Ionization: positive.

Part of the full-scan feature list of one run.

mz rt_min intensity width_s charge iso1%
526.757 0.77 3.3e2 3 - -
442.797 0.77 2.3e2 3 - -
274.874 0.77 1.9e2 3 - -
528.757 0.77 1.5e2 3 - -
694.680 0.77 1.1e2 3 - -
778.638 0.77 1.0e2 4 - -
358.842 0.77 7.7e1 3 - -
542.729 0.78 1.3e3 4 - -
626.695 0.78 2.2e2 3 - -
1048.495 0.78 1.4e2 3 - -
712.655 0.78 1.3e2 3 - -
1130.451 0.78 9.4e1 3 1 74
1214.423 0.78 9.1e1 3 - -
696.677 0.78 6.8e1 3 - -
290.844 0.79 2.9e3 3 - -
206.879 0.79 1.7e3 2 - -
458.769 0.79 1.1e3 4 - -
544.730 0.79 7.0e2 4 1 9
208.885 0.79 5.1e2 4 - -
460.771 0.79 4.8e2 4 - -
716.615 0.79 3.1e2 2 - -
718.615 0.79 2.3e2 2 - -
710.660 0.79 2.1e2 3 - -
124.924 0.79 2.1e2 4 - -
884.537 0.79 1.7e2 2 - -
878.580 0.79 1.7e2 4 - -
880.572 0.79 1.6e2 3 - -
796.617 0.79 1.5e2 3 - -
1046.501 0.79 1.3e2 2 - -
1136.431 0.79 1.2e2 2 - -
1138.431 0.79 1.2e2 3 - -
966.528 0.79 9.6e1 3 1 48
444.796 0.79 9.1e1 3 - -
190.913 0.79 8.5e1 3 - -
1084.483 0.79 7.0e1 2 - -
1122.454 0.79 6.7e1 3 - -
1204.415 0.79 6.0e1 2 - -
122.922 0.79 1.0e3 4 - -
292.847 0.79 9.4e2 4 - -
374.812 0.79 2.1e2 3 - -
